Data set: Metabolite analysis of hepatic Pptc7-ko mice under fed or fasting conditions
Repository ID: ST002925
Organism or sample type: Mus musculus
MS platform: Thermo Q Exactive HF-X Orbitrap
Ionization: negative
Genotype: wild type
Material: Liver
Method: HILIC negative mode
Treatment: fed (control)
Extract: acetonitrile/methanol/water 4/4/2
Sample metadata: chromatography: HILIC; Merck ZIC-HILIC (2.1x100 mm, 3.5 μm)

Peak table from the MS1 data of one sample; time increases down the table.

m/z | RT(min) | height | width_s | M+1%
254.906 | 0.65 | 2.0e6 | 57 | -
138.952 | 0.65 | 8.8e5 | 3 | -
84.950 | 0.66 | 1.9e6 | 4 | -
355.987 | 0.67 | 1.6e6 | 5 | -
114.935 | 0.67 | 1.2e6 | 3 | -
358.962 | 0.68 | 2.6e6 | 5 | 13
273.689 | 0.69 | 1.4e6 | 3 | -
274.276 | 0.69 | 1.2e6 | 3 | -
172.940 | 0.70 | 5.4e6 | 4 | -
299.259 | 0.70 | 1.4e6 | 4 | -
295.228 | 0.70 | 1.0e6 | 4 | -
210.962 | 0.70 | 6.9e5 | 9 | -
436.857 | 0.70 | 8.9e5 | 14 | -
174.936 | 0.70 | 7.0e5 | 4 | -
112.432 | 0.70 | 6.5e5 | 4 | -
135.970 | 0.71 | 3.4e6 | 11 | -
333.007 | 0.71 | 1.9e6 | 4 | -
88.039 | 0.71 | 1.4e6 | 10 | -
113.280 | 0.71 | 1.2e6 | 8 | -
512.838 | 0.71 | 1.0e6 | 17 | 25
437.240 | 0.71 | 8.3e5 | 10 | -
131.943 | 0.71 | 7.9e5 | 10 | -
134.894 | 0.71 | 7.6e5 | 6 | -
627.499 | 0.71 | 7.5e5 | 2 | -
215.038 | 0.71 | 6.0e5 | 4 | -
271.228 | 0.72 | 2.0e6 | 5 | 20
483.311 | 0.72 | 1.5e6 | 3 | -
202.054 | 0.72 | 1.2e6 | 4 | -
375.894 | 0.72 | 1.2e6 | 18 | -
392.851 | 0.72 | 1.2e6 | 18 | -
244.897 | 0.72 | 1.0e6 | 5 | -
534.820 | 0.72 | 8.3e5 | 19 | -
343.025 | 0.72 | 8.1e5 | 4 | -
406.021 | 0.72 | 7.5e5 | 4 | -
452.817 | 0.72 | 6.8e5 | 12 | -
105.919 | 0.73 | 3.4e6 | 3 | -
228.000 | 0.73 | 3.1e6 | 4 | -
337.038 | 0.73 | 2.8e6 | 5 | 22
318.011 | 0.73 | 1.9e6 | 4 | -
103.920 | 0.73 | 1.5e6 | 3 | -
115.920 | 0.73 | 1.3e6 | 9 | -
204.981 | 0.73 | 1.2e6 | 3 | -
494.828 | 0.73 | 1.2e6 | 17 | 36
140.985 | 0.73 | 1.0e6 | 5 | -
173.986 | 0.73 | 1.0e6 | 4 | -
372.185 | 0.73 | 1.0e6 | 3 | -
310.956 | 0.73 | 1.0e6 | 17 | -
101.933 | 0.73 | 8.4e5 | 9 | -
271.206 | 0.73 | 8.4e5 | 3 | -
143.107 | 0.73 | 7.4e5 | 5 | -
162.902 | 0.73 | 7.0e5 | 3 | -
107.919 | 0.73 | 6.3e5 | 3 | -
485.283 | 0.73 | 6.0e5 | 10 | -
202.017 | 0.74 | 3.0e6 | 4 | -
365.267 | 0.74 | 7.5e5 | 16 | -
353.033 | 0.75 | 3.9e6 | 3 | 15
293.891 | 0.75 | 3.6e6 | 17 | -
311.901 | 0.75 | 3.5e6 | 17 | -
252.037 | 0.75 | 2.2e6 | 4 | -
273.967 | 0.75 | 1.7e6 | 3 | -
113.061 | 0.75 | 1.4e6 | 3 | -
196.010 | 0.75 | 6.3e5 | 4 | -
158.951 | 0.76 | 2.9e6 | 4 | -
96.008 | 0.76 | 1.4e6 | 4 | -
160.949 | 0.76 | 1.1e6 | 4 | -
182.045 | 0.77 | 2.2e6 | 4 | -
115.075 | 0.77 | 1.1e6 | 5 | -
293.945 | 0.77 | 9.3e5 | 17 | -
370.868 | 0.77 | 4.1e6 | 16 | 26
435.202 | 0.77 | 3.0e6 | 3 | 25
365.960 | 0.77 | 2.5e6 | 4 | -
312.898 | 0.77 | 2.4e6 | 16 | -
294.888 | 0.77 | 2.2e6 | 17 | -
333.207 | 0.77 | 1.2e6 | 5 | -
158.941 | 0.77 | 1.1e6 | 3 | -
485.327 | 0.77 | 1.1e6 | 7 | -
309.170 | 0.77 | 1.0e6 | 5 | -
572.805 | 0.77 | 7.7e5 | 16 | -
274.880 | 0.77 | 7.6e5 | 14 | -
865.502 | 0.77 | 7.4e5 | 4 | 58
215.165 | 0.77 | 7.3e5 | 5 | -
457.332 | 0.77 | 7.2e5 | 6 | -
430.835 | 0.77 | 6.6e5 | 16 | -
315.254 | 0.77 | 6.2e5 | 7 | -
210.931 | 0.77 | 6.1e5 | 17 | -
293.176 | 0.78 | 5.2e6 | 3 | 17
173.957 | 0.78 | 4.5e6 | 56 | -
236.105 | 0.78 | 1.7e6 | 4 | -
221.154 | 0.78 | 1.5e6 | 4 | -
268.014 | 0.78 | 1.2e6 | 4 | -
127.014 | 0.78 | 1.1e6 | 5 | -
196.043 | 0.78 | 7.1e5 | 4 | -
171.102 | 0.79 | 2.8e6 | 13 | 11
85.003 | 0.79 | 1.8e6 | 36 | -
188.038 | 0.79 | 1.1e6 | 4 | -
471.115 | 0.79 | 9.0e5 | 3 | -
352.857 | 0.79 | 6.9e5 | 15 | -
174.954 | 0.80 | 3.0e6 | 46 | -
155.946 | 0.80 | 1.2e6 | 41 | -
494.295 | 0.80 | 1.1e6 | 4 | -
